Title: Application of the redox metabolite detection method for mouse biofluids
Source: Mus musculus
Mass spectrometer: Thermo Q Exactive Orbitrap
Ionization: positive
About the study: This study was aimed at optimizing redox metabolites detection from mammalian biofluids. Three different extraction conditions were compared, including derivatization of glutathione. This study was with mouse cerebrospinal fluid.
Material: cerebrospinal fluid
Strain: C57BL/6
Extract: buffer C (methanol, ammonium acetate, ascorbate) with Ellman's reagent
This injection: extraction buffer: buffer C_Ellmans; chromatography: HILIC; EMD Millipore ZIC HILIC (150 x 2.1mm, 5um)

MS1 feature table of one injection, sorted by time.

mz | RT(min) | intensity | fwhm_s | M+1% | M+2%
280.104 | 3.39 | 3.9e4 | 132 | - | -
483.408 | 3.39 | 3.7e4 | 28 | - | -
461.024 | 3.39 | 3.4e4 | 16 | - | -
658.508 | 3.39 | 3.2e4 | 13 | - | -
894.848 | 3.42 | 8.2e4 | 18 | 39 | 36
478.000 | 3.42 | 7.5e4 | 19 | - | -
518.431 | 3.42 | 6.3e4 | 89 | - | -
116.070 | 3.42 | 5.0e4 | 13 | - | -
535.264 | 3.42 | 4.6e4 | 37 | - | -
442.912 | 3.42 | 4.1e4 | 30 | - | -
140.118 | 3.42 | 4.1e4 | 61 | - | -
534.011 | 3.42 | 4.1e4 | 21 | - | -
551.986 | 3.42 | 4.0e4 | 13 | - | -
355.284 | 3.42 | 4.0e4 | 60 | - | -
234.133 | 3.42 | 4.0e4 | 24 | - | -
126.055 | 3.42 | 3.9e4 | 44 | - | -
99.055 | 3.42 | 3.6e4 | 25 | - | -
370.431 | 3.42 | 3.5e4 | 48 | - | -
220.177 | 3.42 | 3.5e4 | 71 | - | -
193.159 | 3.42 | 3.3e4 | 10 | - | -
507.924 | 3.42 | 3.2e4 | 12 | - | -
795.724 | 3.42 | 3.2e4 | 31 | - | -
246.169 | 3.42 | 3.1e4 | 19 | - | -
524.957 | 3.42 | 3.1e4 | 13 | - | -
74.060 | 3.42 | 2.8e4 | 12 | - | -
738.658 | 3.42 | 2.2e4 | 13 | - | -
250.093 | 3.44 | 4.5e4 | 18 | - | -
97.651 | 3.44 | 3.8e4 | 13 | - | -
343.005 | 3.44 | 3.3e4 | 10 | - | -
445.926 | 3.47 | 9.3e4 | 28 | - | -
447.940 | 3.47 | 6.0e4 | 32 | - | -
450.900 | 3.47 | 5.3e4 | 16 | - | -
404.235 | 3.47 | 4.7e4 | 128 | - | -
612.180 | 3.47 | 3.8e4 | 32 | - | -
172.141 | 3.47 | 3.1e4 | 22 | - | -
405.300 | 3.47 | 3.0e4 | 45 | - | -
868.885 | 3.49 | 6.9e4 | 10 | - | -
445.732 | 3.49 | 6.7e4 | 16 | - | -
415.967 | 3.49 | 6.5e4 | 25 | - | -
446.046 | 3.49 | 5.3e4 | 13 | - | -
430.948 | 3.49 | 4.3e4 | 22 | - | -
440.944 | 3.49 | 3.3e4 | 10 | - | -
242.222 | 3.49 | 2.7e4 | 18 | - | -
79.021 | 3.49 | 2.5e4 | 18 | - | -
446.234 | 3.52 | 8.6e4 | 23 | - | -
454.925 | 3.52 | 4.9e4 | 26 | - | -
768.704 | 3.52 | 4.1e4 | 23 | - | -
123.117 | 3.52 | 4.0e4 | 104 | - | -
287.221 | 3.52 | 3.6e4 | 24 | - | -
177.054 | 3.52 | 3.4e4 | 34 | - | -
306.299 | 3.52 | 3.2e4 | 18 | - | -
740.674 | 3.52 | 3.1e4 | 12 | - | -
448.014 | 3.52 | 3.1e4 | 9 | - | -
412.935 | 3.54 | 1.0e5 | 31 | - | -
422.976 | 3.54 | 4.4e4 | 37 | - | -
337.142 | 3.54 | 4.1e4 | 13 | - | -
190.050 | 3.54 | 3.2e4 | 85 | - | -
319.283 | 3.54 | 3.1e4 | 10 | - | -
252.122 | 3.54 | 2.8e4 | 10 | - | -
111.493 | 3.56 | 9.0e4 | 32 | - | -
169.122 | 3.56 | 3.5e4 | 25 | - | -
332.999 | 3.56 | 3.5e4 | 15 | - | -
122.060 | 3.56 | 2.8e4 | 105 | - | -
446.227 | 3.59 | 9.2e4 | 19 | - | -
135.080 | 3.59 | 4.0e4 | 44 | - | -
162.099 | 3.59 | 3.0e4 | 19 | - | -
392.287 | 3.61 | 1.2e5 | 121 | - | -
213.098 | 3.61 | 9.9e4 | 41 | - | -
445.727 | 3.61 | 8.9e4 | 16 | - | -
186.089 | 3.61 | 4.0e4 | 19 | - | -
273.107 | 3.61 | 3.4e4 | 9 | - | -
240.172 | 3.61 | 2.7e4 | 18 | - | -
446.028 | 3.64 | 1.1e5 | 22 | - | -
475.952 | 3.64 | 4.1e4 | 129 | - | -
179.063 | 3.64 | 3.5e4 | 18 | - | -
540.446 | 3.64 | 2.5e4 | 31 | - | -
281.185 | 3.66 | 8.5e4 | 56 | - | -
154.061 | 3.66 | 8.0e4 | 19 | - | -
265.179 | 3.66 | 6.9e4 | 174 | - | -
286.102 | 3.66 | 5.8e4 | 18 | - | -
226.074 | 3.66 | 5.6e4 | 15 | - | -
836.911 | 3.66 | 3.9e4 | 15 | - | -
229.199 | 3.66 | 3.1e4 | 12 | - | -
275.258 | 3.66 | 3.0e4 | 18 | - | -
429.952 | 3.66 | 2.9e4 | 15 | - | -
527.434 | 3.66 | 2.7e4 | 13 | - | -
100.039 | 3.69 | 5.9e4 | 23 | - | -
496.419 | 3.69 | 3.2e4 | 60 | - | -
314.146 | 3.69 | 3.2e4 | 13 | - | -
120.068 | 3.69 | 2.6e4 | 10 | - | -
362.211 | 3.71 | 5.3e4 | 34 | - | -
153.127 | 3.71 | 3.2e4 | 16 | - | -
473.319 | 3.73 | 4.9e4 | 32 | - | -
471.103 | 3.73 | 3.8e4 | 23 | - | -
422.336 | 3.73 | 3.6e4 | 41 | - | -
326.377 | 3.73 | 3.4e4 | 12 | - | -
372.318 | 3.73 | 2.5e4 | 23 | - | -
183.101 | 3.73 | 2.2e4 | 41 | - | -
98.984 | 3.76 | 4.6e4 | 18 | - | -
187.096 | 3.76 | 4.4e4 | 9 | - | -
